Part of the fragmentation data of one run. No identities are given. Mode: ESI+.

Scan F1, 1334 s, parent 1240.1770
mz <- c(1103.114, 1117.102, 1132.128, 1133.223, 1190.431, 1191.111, 1205.147, 1207.072, 1222.315, 1223.169)
intensity <- c(15, 20, 17, 58, 24, 100, 45, 25, 12, 53)

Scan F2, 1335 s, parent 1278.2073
mz <- c(742.852, 848.900, 1028.000, 1103.019, 1117.126, 1129.915, 1158.672, 1191.226, 1240.880, 1262.977)
intensity <- c(13, 6, 12, 6, 30, 11, 8, 100, 5, 23)

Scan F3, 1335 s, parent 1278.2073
mz <- c(847.887, 1090.026, 1116.164, 1128.121, 1189.353, 1190.383, 1193.119, 1240.533, 1261.312, 1262.126)
intensity <- c(100, 58, 40, 44, 79, 82, 50, 62, 38, 77)

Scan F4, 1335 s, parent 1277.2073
mz <- c(560.917, 1090.271, 1101.056, 1115.095, 1187.124, 1188.282, 1189.291, 1201.422, 1229.441, 1230.180)
intensity <- c(11, 13, 10, 11, 7, 21, 100, 7, 22, 9)

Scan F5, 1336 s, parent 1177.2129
mz <- c(967.297, 1041.260, 1055.209, 1127.937, 1129.203, 1143.266, 1144.705, 1145.365, 1160.416, 1161.192)
intensity <- c(8, 26, 17, 9, 100, 17, 14, 24, 12, 47)

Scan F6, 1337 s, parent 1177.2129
mz <- c(966.188, 1039.992, 1054.213, 1070.235, 1127.099, 1128.103, 1142.131, 1144.125, 1158.843, 1160.066)
intensity <- c(14, 34, 24, 9, 8, 100, 18, 41, 5, 54)

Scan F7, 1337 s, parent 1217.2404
mz <- c(827.111, 900.573, 927.943, 989.100, 1022.789, 1131.100, 1133.360, 1141.592, 1157.769, 1200.229)
intensity <- c(72, 91, 77, 75, 71, 68, 78, 89, 80, 100)

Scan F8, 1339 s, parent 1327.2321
mz <- c(1101.158, 1115.032, 1175.014, 1189.082, 1203.226, 1205.273, 1221.245, 1277.075, 1292.519, 1293.225)
intensity <- c(38, 25, 33, 100, 50, 34, 85, 79, 45, 74)

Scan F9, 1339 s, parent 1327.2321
mz <- c(1100.194, 1188.251, 1202.041, 1204.127, 1219.532, 1220.229, 1276.162, 1276.908, 1291.178, 1292.223)
intensity <- c(25, 53, 19, 25, 18, 32, 100, 9, 9, 52)

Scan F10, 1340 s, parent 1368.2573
mz <- c(939.058, 958.596, 962.203, 1140.470, 1174.318, 1184.039, 1206.742, 1309.644, 1310.671, 1311.393)
intensity <- c(36, 26, 42, 30, 41, 61, 30, 100, 27, 33)

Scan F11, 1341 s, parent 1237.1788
mz <- c(1027.205, 1101.105, 1114.210, 1115.206, 1131.165, 1188.512, 1189.155, 1203.117, 1205.120, 1221.073)
intensity <- c(8, 33, 8, 26, 16, 19, 92, 57, 36, 100)

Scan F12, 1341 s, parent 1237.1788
mz <- c(1026.108, 1100.063, 1114.242, 1130.180, 1187.352, 1188.172, 1201.242, 1202.166, 1203.987, 1220.031)
intensity <- c(7, 38, 31, 14, 11, 87, 9, 43, 37, 100)

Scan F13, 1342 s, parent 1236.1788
mz <- c(1025.064, 1099.066, 1112.989, 1129.065, 1186.993, 1201.020, 1202.896, 1217.996, 1219.055, 1220.078)
intensity <- c(7, 50, 19, 17, 100, 41, 40, 9, 83, 6)

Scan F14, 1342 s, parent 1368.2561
mz <- c(1006.861, 1115.603, 1125.932, 1252.848, 1265.690, 1283.441, 1302.878, 1305.339, 1309.219, 1331.299)
intensity <- c(83, 50, 52, 57, 59, 68, 63, 81, 73, 100)

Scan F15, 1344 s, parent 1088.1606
mz <- c(967.252, 982.988, 1054.546, 1055.236, 1070.117, 1071.200)
intensity <- c(9, 3, 12, 58, 10, 100)

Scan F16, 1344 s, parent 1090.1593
mz <- c(969.144, 1004.861, 1056.409, 1057.128, 1072.230, 1073.097, 1074.449)
intensity <- c(4, 4, 10, 76, 19, 100, 4)

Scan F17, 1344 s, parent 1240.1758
mz <- c(1103.011, 1116.083, 1117.092, 1133.110, 1189.874, 1190.989, 1205.044, 1206.994, 1222.180, 1223.114)
intensity <- c(40, 8, 21, 6, 7, 97, 39, 100, 17, 80)

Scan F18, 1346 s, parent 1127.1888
mz <- c(677.534, 725.218, 743.177, 831.187, 939.397, 966.038, 989.977, 1040.065, 1077.098, 1110.669)
intensity <- c(18, 26, 16, 15, 19, 24, 19, 100, 18, 38)

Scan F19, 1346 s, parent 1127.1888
mz <- c(780.586, 831.428, 905.273, 951.128, 965.108, 988.969, 1039.225, 1074.672, 1078.941, 1109.764)
intensity <- c(21, 28, 19, 18, 52, 22, 100, 25, 18, 44)

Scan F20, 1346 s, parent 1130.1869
mz <- c(708.510, 805.163, 830.790, 834.093, 907.179, 929.852, 984.532, 1069.024, 1094.962, 1111.939)
intensity <- c(66, 57, 100, 77, 54, 75, 62, 94, 82, 81)

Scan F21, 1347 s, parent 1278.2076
mz <- c(1117.151, 1120.210, 1129.378, 1166.530, 1190.124, 1191.009, 1211.319, 1219.486, 1220.537, 1260.648)
intensity <- c(100, 56, 46, 45, 51, 90, 60, 63, 62, 78)

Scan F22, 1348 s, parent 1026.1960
mz <- c(905.208, 906.142, 992.623, 993.441, 994.198, 1009.426, 1010.237)
intensity <- c(4, 12, 4, 30, 100, 8, 13)

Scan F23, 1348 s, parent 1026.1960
mz <- c(149.045, 221.085, 281.052, 400.986, 460.953, 534.972, 594.939, 654.906, 728.925, 742.978)
intensity <- c(68, 53, 21, 27, 32, 40, 52, 33, 100, 25)

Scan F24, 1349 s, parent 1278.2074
mz <- c(1042.138, 1102.225, 1116.207, 1129.025, 1146.154, 1189.778, 1190.442, 1193.483, 1226.780, 1229.332)
intensity <- c(22, 66, 34, 38, 26, 100, 48, 44, 25, 77)

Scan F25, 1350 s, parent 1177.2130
mz <- c(967.136, 1041.115, 1055.141, 1128.162, 1129.129, 1143.139, 1144.489, 1145.232, 1160.085, 1161.161)
intensity <- c(7, 27, 13, 5, 49, 100, 6, 12, 7, 47)

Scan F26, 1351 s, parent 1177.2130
mz <- c(966.184, 1039.203, 1040.100, 1054.173, 1128.074, 1141.486, 1142.203, 1144.188, 1159.582, 1160.220)
intensity <- c(5, 5, 31, 11, 64, 17, 100, 16, 20, 45)

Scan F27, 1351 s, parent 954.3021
mz <- c(163.061, 223.065, 237.080, 238.081, 239.076, 311.099)
intensity <- c(4, 5, 100, 25, 18, 5)

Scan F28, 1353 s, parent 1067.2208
mz <- c(491.088, 671.402, 736.702, 955.628, 982.165, 1007.698, 1009.022, 1024.795, 1036.268, 1048.815)
intensity <- c(37, 54, 62, 60, 48, 47, 37, 38, 100, 98)

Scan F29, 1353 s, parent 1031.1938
mz <- c(908.124, 909.104, 910.058, 996.543, 997.260, 998.100, 1013.043, 1014.059)
intensity <- c(3, 8, 12, 9, 58, 100, 19, 28)

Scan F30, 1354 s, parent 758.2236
mz <- c(147.066, 149.046, 221.085, 225.044, 281.053, 299.063, 341.019, 355.072, 359.030, 415.039)
intensity <- c(19, 59, 49, 27, 100, 59, 70, 41, 42, 51)

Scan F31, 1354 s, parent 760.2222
mz <- c(149.046, 221.085, 281.052, 282.053, 283.050, 299.063, 341.019, 343.017, 359.030, 417.037)
intensity <- c(78, 56, 100, 39, 43, 60, 60, 45, 36, 43)

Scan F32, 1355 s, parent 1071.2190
mz <- c(562.947, 683.780, 849.622, 1010.975, 1013.539, 1027.532, 1033.725, 1034.964, 1053.403, 1055.245)
intensity <- c(22, 20, 22, 20, 27, 35, 22, 19, 16, 100)

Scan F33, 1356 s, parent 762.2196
mz <- c(149.045, 221.085, 281.052, 282.053, 283.049, 299.063, 301.060, 342.019, 343.017, 417.036)
intensity <- c(100, 64, 95, 68, 85, 52, 51, 54, 72, 50)

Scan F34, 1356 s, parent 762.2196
mz <- c(281.050, 282.039, 283.032, 284.001, 431.056, 432.070, 504.103, 505.087, 506.050, 507.056)
intensity <- c(64, 60, 79, 29, 59, 38, 41, 100, 92, 67)

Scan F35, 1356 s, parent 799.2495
mz <- c(184.075, 547.329, 658.430, 721.820, 739.651, 740.863, 757.910, 765.898, 780.835, 782.192)
intensity <- c(59, 20, 24, 36, 100, 20, 19, 22, 96, 43)

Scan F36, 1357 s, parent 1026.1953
mz <- c(147.066, 149.045, 221.085, 400.986, 460.953, 534.972, 594.939, 654.906, 728.925, 742.977)
intensity <- c(20, 60, 50, 26, 31, 37, 49, 29, 100, 26)

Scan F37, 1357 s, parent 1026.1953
mz <- c(905.096, 992.536, 993.185, 1009.109)
intensity <- c(17, 18, 100, 29)

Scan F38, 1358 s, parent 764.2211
mz <- c(283.064, 284.072, 285.049, 431.122, 433.115, 505.171, 506.152, 507.137, 508.134, 509.105)
intensity <- c(84, 42, 41, 33, 50, 34, 46, 100, 56, 51)

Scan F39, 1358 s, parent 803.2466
mz <- c(184.131, 281.051, 401.090, 549.873, 661.751, 715.001, 719.044, 759.655, 760.698, 785.458)
intensity <- c(24, 17, 24, 35, 17, 81, 17, 100, 67, 48)

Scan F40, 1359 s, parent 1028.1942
mz <- c(147.066, 149.045, 221.085, 281.053, 400.987, 460.953, 596.938, 656.905, 729.928, 730.924)
intensity <- c(25, 83, 51, 24, 26, 27, 39, 30, 34, 100)

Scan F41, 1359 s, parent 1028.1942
mz <- c(906.246, 907.102, 995.106, 1010.260, 1011.185)
intensity <- c(4, 13, 100, 5, 28)

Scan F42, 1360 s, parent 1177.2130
mz <- c(1040.123, 1041.064, 1055.191, 1071.145, 1128.534, 1129.146, 1143.067, 1145.211, 1160.570, 1161.217)
intensity <- c(7, 36, 6, 14, 11, 40, 100, 12, 6, 9)

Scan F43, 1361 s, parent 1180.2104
mz <- c(969.234, 1042.206, 1043.223, 1057.067, 1073.277, 1131.161, 1144.071, 1145.231, 1147.084, 1163.124)
intensity <- c(9, 5, 30, 13, 8, 52, 10, 100, 18, 17)

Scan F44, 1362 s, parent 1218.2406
mz <- c(772.003, 962.022, 967.190, 1030.143, 1042.193, 1133.925, 1142.231, 1172.958, 1174.227, 1180.437)
intensity <- c(67, 42, 30, 27, 38, 29, 34, 34, 100, 37)

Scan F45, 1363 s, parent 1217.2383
mz <- c(651.394, 747.221, 893.835, 1039.422, 1055.314, 1131.952, 1134.921, 1157.045, 1158.223, 1199.842)
intensity <- c(43, 50, 79, 51, 51, 40, 67, 100, 87, 75)

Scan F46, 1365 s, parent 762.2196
mz <- c(281.018, 282.031, 283.040, 431.091, 432.060, 433.088, 504.092, 505.105, 506.051, 507.072)
intensity <- c(67, 54, 85, 62, 36, 36, 34, 92, 83, 100)

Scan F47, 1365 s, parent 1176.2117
mz <- c(952.163, 966.124, 1040.255, 1054.185, 1070.049, 1128.177, 1140.913, 1142.177, 1144.245, 1160.212)
intensity <- c(5, 5, 27, 11, 12, 47, 10, 100, 22, 59)

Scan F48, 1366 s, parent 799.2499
mz <- c(184.104, 295.086, 441.239, 547.557, 590.102, 658.654, 739.715, 741.150, 765.593, 781.682)
intensity <- c(100, 5, 6, 4, 4, 4, 13, 9, 5, 16)

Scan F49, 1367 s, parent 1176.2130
mz <- c(965.158, 1039.094, 1053.075, 1069.085, 1127.019, 1140.732, 1141.378, 1142.498, 1143.264, 1159.069)
intensity <- c(10, 38, 20, 26, 68, 23, 56, 7, 32, 100)

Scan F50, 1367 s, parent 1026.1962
mz <- c(832.132, 905.203, 906.154, 993.577, 994.257, 1009.354, 1010.235)
intensity <- c(3, 4, 18, 17, 83, 16, 100)

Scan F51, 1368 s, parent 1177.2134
mz <- c(1042.078, 1056.067, 1071.525, 1072.257, 1130.066, 1143.463, 1144.259, 1146.143, 1160.961, 1162.194)
intensity <- c(24, 6, 6, 8, 45, 8, 31, 38, 25, 100)

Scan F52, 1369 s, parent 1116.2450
mz <- c(980.164, 993.702, 994.321, 1010.321, 1068.298, 1074.968, 1082.166, 1084.157, 1099.386, 1100.143)
intensity <- c(67, 23, 100, 16, 99, 17, 52, 52, 20, 99)

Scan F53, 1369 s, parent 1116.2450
mz <- c(905.122, 979.057, 993.047, 1009.185, 1028.146, 1067.103, 1080.881, 1083.203, 1098.310, 1099.212)
intensity <- c(20, 40, 80, 22, 16, 100, 26, 45, 20, 65)

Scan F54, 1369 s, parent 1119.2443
mz <- c(893.814, 908.201, 982.192, 995.184, 996.174, 1012.287, 1070.250, 1084.329, 1086.245, 1102.203)
intensity <- c(18, 24, 29, 26, 89, 24, 100, 37, 35, 74)

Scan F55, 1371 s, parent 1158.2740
mz <- c(382.956, 491.311, 937.047, 952.839, 967.880, 1053.129, 1074.632, 1081.646, 1101.224, 1141.173)
intensity <- c(38, 55, 63, 83, 49, 58, 60, 38, 62, 100)

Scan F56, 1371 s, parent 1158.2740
mz <- c(505.033, 809.565, 823.570, 1042.485, 1053.080, 1057.025, 1097.948, 1121.883, 1139.887, 1149.212)
intensity <- c(49, 80, 60, 60, 65, 100, 70, 64, 87, 48)

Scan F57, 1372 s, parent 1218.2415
mz <- c(593.371, 1043.285, 1046.848, 1069.274, 1117.912, 1134.154, 1177.923, 1180.893, 1197.887, 1201.094)
intensity <- c(100, 54, 59, 34, 52, 76, 51, 46, 88, 68)

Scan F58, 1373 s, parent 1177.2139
mz <- c(541.421, 1041.245, 1055.281, 1064.618, 1071.338, 1127.970, 1129.268, 1143.271, 1159.950, 1161.272)
intensity <- c(11, 18, 22, 10, 29, 9, 73, 27, 17, 100)

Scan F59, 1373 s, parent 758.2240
mz <- c(147.066, 149.045, 221.085, 225.044, 281.052, 299.063, 341.019, 355.071, 359.030, 415.038)
intensity <- c(22, 59, 49, 26, 100, 61, 67, 38, 43, 47)

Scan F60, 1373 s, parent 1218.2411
mz <- c(573.272, 829.718, 897.822, 933.940, 1056.265, 1100.547, 1130.285, 1132.986, 1177.056, 1199.720)
intensity <- c(100, 20, 22, 23, 31, 22, 33, 35, 17, 20)

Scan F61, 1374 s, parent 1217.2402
mz <- c(573.341, 1041.353, 1054.851, 1129.318, 1156.862, 1159.583, 1173.627, 1198.607, 1199.469, 1200.324)
intensity <- c(100, 56, 82, 92, 34, 35, 36, 31, 32, 28)

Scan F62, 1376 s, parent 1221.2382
mz <- c(575.256, 786.267, 972.911, 1133.134, 1139.732, 1163.714, 1169.619, 1176.660, 1185.594, 1203.048)
intensity <- c(21, 35, 100, 44, 27, 25, 71, 25, 22, 28)

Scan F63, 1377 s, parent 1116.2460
mz <- c(979.339, 980.210, 993.858, 1067.151, 1068.267, 1081.526, 1082.238, 1084.293, 1099.502, 1100.149)
intensity <- c(5, 11, 7, 4, 23, 18, 100, 11, 5, 12)

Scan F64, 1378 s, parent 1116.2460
mz <- c(890.986, 979.182, 993.152, 1028.029, 1066.617, 1067.259, 1080.577, 1081.180, 1083.216, 1099.134)
intensity <- c(9, 15, 13, 7, 9, 29, 22, 100, 13, 11)

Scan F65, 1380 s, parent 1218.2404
mz <- c(953.668, 968.391, 1031.610, 1054.527, 1132.135, 1160.268, 1175.898, 1179.010, 1182.035, 1202.813)
intensity <- c(29, 28, 29, 28, 100, 28, 26, 39, 31, 67)

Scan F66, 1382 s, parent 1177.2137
mz <- c(834.699, 837.761, 1017.029, 1072.190, 1089.991, 1091.165, 1120.631, 1121.909, 1129.775, 1134.021)
intensity <- c(41, 71, 54, 100, 71, 60, 41, 60, 52, 43)

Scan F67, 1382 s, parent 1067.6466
mz <- c(787.337, 843.397, 899.459, 955.522, 1011.591)
intensity <- c(18, 84, 100, 97, 17)

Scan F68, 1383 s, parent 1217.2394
mz <- c(396.295, 544.592, 799.797, 810.032, 1088.055, 1129.401, 1130.127, 1158.102, 1179.916, 1200.989)
intensity <- c(25, 23, 38, 41, 29, 28, 44, 100, 24, 76)

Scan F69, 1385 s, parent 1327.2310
mz <- c(1188.247, 1189.206, 1203.223, 1204.462, 1205.298, 1221.181, 1277.040, 1277.763, 1292.513, 1293.276)
intensity <- c(11, 24, 12, 8, 7, 11, 100, 7, 19, 59)

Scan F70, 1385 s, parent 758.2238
mz <- c(147.066, 149.045, 221.085, 225.044, 281.052, 299.063, 341.019, 355.071, 359.030, 415.038)
intensity <- c(20, 61, 52, 30, 100, 60, 75, 40, 46, 47)

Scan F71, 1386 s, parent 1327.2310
mz <- c(1114.100, 1187.166, 1188.210, 1202.212, 1203.940, 1220.325, 1275.665, 1276.327, 1292.132, 1292.994)
intensity <- c(10, 8, 37, 8, 23, 11, 18, 100, 96, 6)

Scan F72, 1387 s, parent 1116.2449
mz <- c(994.145, 1009.187, 1010.185, 1029.057, 1068.340, 1075.055, 1075.957, 1082.332, 1084.318, 1100.135)
intensity <- c(47, 12, 100, 15, 27, 18, 16, 41, 12, 48)

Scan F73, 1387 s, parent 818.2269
mz <- c(149.045, 184.074, 221.085, 281.052, 285.011, 299.063, 341.019, 355.071, 359.030, 415.038)
intensity <- c(28, 36, 44, 48, 19, 29, 27, 100, 17, 22)

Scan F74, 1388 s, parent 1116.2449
mz <- c(771.575, 919.255, 979.172, 993.251, 1009.120, 1028.157, 1067.201, 1081.206, 1098.379, 1099.259)
intensity <- c(12, 20, 13, 23, 100, 28, 16, 36, 20, 46)

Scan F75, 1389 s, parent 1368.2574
mz <- c(1005.859, 1050.872, 1098.726, 1178.655, 1267.611, 1281.022, 1283.877, 1310.693, 1346.961, 1350.799)
intensity <- c(22, 21, 38, 21, 22, 100, 27, 79, 80, 40)

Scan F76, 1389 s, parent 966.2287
mz <- c(147.066, 149.045, 221.085, 225.044, 281.052, 400.986, 460.953, 534.972, 594.939, 668.958)
intensity <- c(25, 75, 70, 22, 23, 19, 34, 49, 61, 100)

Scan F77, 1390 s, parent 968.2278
mz <- c(147.066, 149.045, 221.085, 225.044, 536.970, 594.939, 596.938, 668.957, 669.958, 670.957)
intensity <- c(31, 96, 72, 24, 33, 22, 50, 27, 30, 100)

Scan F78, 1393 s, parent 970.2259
mz <- c(147.066, 149.045, 221.085, 223.082, 596.936, 597.937, 598.937, 670.958, 671.957, 672.956)
intensity <- c(33, 100, 61, 33, 42, 31, 31, 49, 53, 82)

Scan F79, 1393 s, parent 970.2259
mz <- c(849.096, 936.572, 937.198, 953.058)
intensity <- c(8, 29, 96, 100)

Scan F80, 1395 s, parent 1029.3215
mz <- c(163.061, 207.070, 223.065, 237.080, 238.081, 239.077, 240.078, 311.099)
intensity <- c(4, 4, 7, 100, 37, 24, 5, 6)

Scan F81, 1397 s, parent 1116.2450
mz <- c(979.233, 980.225, 994.318, 1010.167, 1067.225, 1068.265, 1082.104, 1082.827, 1084.209, 1100.432)
intensity <- c(11, 68, 16, 11, 22, 100, 44, 10, 37, 33)

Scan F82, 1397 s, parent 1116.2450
mz <- c(891.061, 905.120, 979.121, 993.334, 1066.638, 1067.271, 1081.285, 1082.730, 1083.403, 1099.231)
intensity <- c(16, 31, 82, 21, 36, 100, 34, 31, 28, 50)

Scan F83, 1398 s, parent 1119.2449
mz <- c(774.652, 894.224, 908.273, 981.301, 982.231, 1069.460, 1070.322, 1084.398, 1086.261, 1102.435)
intensity <- c(12, 11, 12, 21, 63, 25, 100, 24, 41, 34)

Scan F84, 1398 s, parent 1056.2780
mz <- c(708.519, 774.352, 933.178, 968.252, 971.961, 982.625, 996.298, 1007.315, 1038.058, 1039.187)
intensity <- c(28, 30, 54, 100, 34, 31, 65, 30, 51, 56)

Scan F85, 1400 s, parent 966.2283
mz <- c(147.066, 149.045, 221.085, 225.043, 281.053, 400.986, 460.953, 534.972, 594.939, 668.958)
intensity <- c(32, 71, 71, 22, 23, 22, 27, 53, 54, 100)

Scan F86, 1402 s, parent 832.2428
mz <- c(149.045, 221.085, 225.044, 281.052, 285.011, 299.063, 341.019, 355.071, 359.030, 415.038)
intensity <- c(29, 48, 15, 48, 20, 30, 28, 100, 15, 22)

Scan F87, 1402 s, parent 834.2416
mz <- c(149.045, 221.085, 225.044, 281.052, 285.011, 299.063, 341.019, 355.071, 356.072, 357.069)
intensity <- c(51, 69, 23, 61, 24, 36, 29, 100, 52, 70)

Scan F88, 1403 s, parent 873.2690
mz <- c(309.325, 557.262, 711.506, 723.171, 743.302, 815.399, 830.883, 838.301, 854.788, 856.555)
intensity <- c(100, 40, 71, 39, 40, 43, 83, 57, 46, 57)

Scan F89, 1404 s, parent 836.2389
mz <- c(149.045, 221.085, 223.081, 281.052, 282.052, 283.049, 355.071, 356.072, 357.069, 358.070)
intensity <- c(53, 61, 36, 43, 29, 45, 58, 54, 100, 34)

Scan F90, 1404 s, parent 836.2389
mz <- c(281.056, 283.031, 355.099, 356.093, 357.085, 358.036, 359.053, 431.097, 505.083, 819.226)
intensity <- c(14, 19, 49, 49, 100, 38, 29, 13, 16, 13)

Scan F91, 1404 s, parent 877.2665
mz <- c(402.018, 460.943, 541.279, 595.169, 744.260, 789.321, 817.352, 858.755, 859.788, 861.384)
intensity <- c(74, 72, 82, 48, 44, 72, 100, 48, 100, 57)

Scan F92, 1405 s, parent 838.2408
mz <- c(283.083, 355.121, 356.133, 357.089, 358.138, 359.099, 360.085, 507.157, 778.722, 838.251)
intensity <- c(3, 4, 6, 16, 11, 12, 3, 3, 7, 100)

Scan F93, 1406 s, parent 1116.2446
mz <- c(633.446, 1019.396, 1029.141, 1068.313, 1074.907, 1075.989, 1076.946, 1084.249, 1097.783, 1103.217)
intensity <- c(16, 18, 100, 29, 65, 29, 27, 51, 19, 15)

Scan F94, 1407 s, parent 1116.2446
mz <- c(771.608, 772.591, 954.216, 1025.846, 1026.839, 1028.155, 1056.257, 1074.675, 1097.914, 1101.683)
intensity <- c(21, 15, 22, 13, 21, 100, 14, 50, 20, 14)

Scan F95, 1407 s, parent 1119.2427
mz <- c(773.613, 790.704, 1034.491, 1070.468, 1075.019, 1075.893, 1077.747, 1084.280, 1100.853, 1102.300)
intensity <- c(42, 47, 48, 100, 90, 72, 43, 45, 84, 40)

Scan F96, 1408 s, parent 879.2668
mz <- c(149.046, 184.074, 281.052, 299.062, 341.019, 342.021, 355.071, 356.071, 359.030, 790.888)
intensity <- c(35, 100, 43, 31, 55, 38, 48, 32, 41, 31)

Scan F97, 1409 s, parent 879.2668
mz <- c(280.992, 282.022, 340.990, 341.996, 355.072, 356.046, 415.131, 416.072, 429.068, 430.143)
intensity <- c(50, 22, 50, 35, 100, 70, 38, 33, 58, 48)

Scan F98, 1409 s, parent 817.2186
mz <- c(125.001, 184.074, 185.078, 728.926)
intensity <- c(3, 100, 13, 11)

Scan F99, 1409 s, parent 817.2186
mz <- c(184.056, 185.093, 594.925, 728.978, 757.695, 760.631, 761.633, 798.806, 799.697, 800.748)
intensity <- c(100, 18, 33, 37, 24, 16, 9, 23, 35, 15)

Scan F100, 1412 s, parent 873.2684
mz <- c(488.706, 583.631, 595.231, 710.722, 788.231, 810.558, 814.714, 815.813, 854.935, 855.657)
intensity <- c(95, 100, 65, 50, 80, 71, 36, 50, 30, 30)

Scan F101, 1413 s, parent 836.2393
mz <- c(282.998, 355.078, 356.085, 357.065, 358.079, 359.101, 431.126, 505.162, 507.063, 819.281)
intensity <- c(21, 57, 60, 100, 42, 28, 21, 18, 16, 18)

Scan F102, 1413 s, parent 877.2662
mz <- c(184.110, 207.032, 251.128, 252.089, 817.370, 819.854, 842.875, 858.934, 859.820, 860.898)
intensity <- c(37, 41, 88, 35, 57, 52, 36, 91, 100, 36)

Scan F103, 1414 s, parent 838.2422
mz <- c(149.045, 151.042, 221.085, 223.081, 283.049, 301.060, 357.068, 358.068, 359.066, 654.617)
intensity <- c(56, 38, 58, 55, 52, 39, 100, 68, 74, 44)

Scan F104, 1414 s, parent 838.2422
mz <- c(355.101, 356.070, 357.092, 358.139, 359.074, 360.076, 507.183, 778.675, 791.590, 821.207)
intensity <- c(22, 38, 100, 69, 74, 25, 22, 34, 21, 26)

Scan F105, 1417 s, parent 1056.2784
mz <- c(760.187, 773.740, 802.450, 803.666, 894.083, 967.871, 971.508, 1021.127, 1038.098, 1039.126)
intensity <- c(14, 15, 18, 19, 13, 100, 15, 26, 46, 40)

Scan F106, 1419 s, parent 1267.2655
mz <- c(1041.106, 1083.096, 1129.135, 1160.075, 1161.279, 1217.122, 1231.933, 1233.064, 1235.264, 1249.966)
intensity <- c(11, 5, 11, 7, 14, 100, 5, 85, 14, 8)

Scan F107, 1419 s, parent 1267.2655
mz <- c(1040.122, 1054.021, 1128.164, 1160.078, 1181.558, 1215.628, 1216.253, 1231.977, 1234.125, 1249.989)
intensity <- c(23, 14, 37, 38, 12, 44, 79, 100, 13, 11)

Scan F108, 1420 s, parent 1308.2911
mz <- c(476.193, 980.469, 998.975, 1133.197, 1198.330, 1219.971, 1220.977, 1235.127, 1251.151, 1291.731)
intensity <- c(38, 47, 35, 76, 37, 34, 100, 35, 58, 41)

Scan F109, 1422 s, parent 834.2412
mz <- c(149.045, 221.085, 225.044, 281.052, 285.010, 299.062, 341.019, 355.071, 356.072, 357.069)
intensity <- c(52, 65, 30, 59, 26, 37, 31, 100, 55, 75)

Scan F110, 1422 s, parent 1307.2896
mz <- c(862.313, 938.149, 1132.143, 1145.857, 1190.534, 1207.083, 1218.965, 1220.090, 1226.930, 1250.059)
intensity <- c(12, 11, 15, 13, 10, 12, 17, 100, 11, 12)

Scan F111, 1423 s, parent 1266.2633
mz <- c(1039.152, 1127.246, 1159.203, 1177.865, 1188.919, 1207.847, 1215.297, 1231.251, 1233.080, 1249.093)
intensity <- c(27, 40, 39, 29, 17, 24, 100, 75, 34, 22)

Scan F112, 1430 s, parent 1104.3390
mz <- c(1053.383, 1055.118)
intensity <- c(5, 100)

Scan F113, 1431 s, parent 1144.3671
mz <- c(535.027, 1056.257, 1057.008, 1059.598, 1083.931, 1084.802, 1093.889, 1126.044, 1126.894, 1135.351)
intensity <- c(39, 100, 81, 53, 35, 35, 23, 55, 58, 35)

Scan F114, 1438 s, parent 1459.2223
mz <- c(1235.066, 1249.117, 1322.602, 1323.206, 1336.967, 1353.145, 1411.002, 1425.105, 1427.024, 1442.934)
intensity <- c(11, 21, 13, 36, 100, 31, 62, 63, 22, 26)

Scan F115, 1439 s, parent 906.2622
mz <- c(147.065, 149.045, 221.085, 225.044, 281.053, 299.061, 341.019, 355.071, 359.029, 429.089)
intensity <- c(15, 32, 58, 30, 51, 37, 73, 100, 40, 37)

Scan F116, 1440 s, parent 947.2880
mz <- c(293.142, 631.843, 676.573, 757.492, 888.482, 900.939, 916.603, 917.566, 930.088, 934.696)
intensity <- c(23, 27, 23, 29, 100, 77, 38, 41, 51, 29)

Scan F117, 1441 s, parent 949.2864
mz <- c(355.180, 429.043, 501.152, 522.758, 824.715, 844.977, 863.795, 888.302, 889.620, 931.719)
intensity <- c(47, 27, 39, 24, 28, 37, 38, 24, 40, 100)

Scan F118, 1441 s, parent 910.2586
mz <- c(343.039, 355.053, 356.048, 357.074, 358.074, 429.075, 430.098, 431.088, 432.075, 433.067)
intensity <- c(16, 28, 26, 46, 17, 45, 52, 100, 44, 31)

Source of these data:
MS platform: LTQ Velos ETD
Method: lipidomics LC-MS/MS positive mode
Run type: pooled QC
Dataset: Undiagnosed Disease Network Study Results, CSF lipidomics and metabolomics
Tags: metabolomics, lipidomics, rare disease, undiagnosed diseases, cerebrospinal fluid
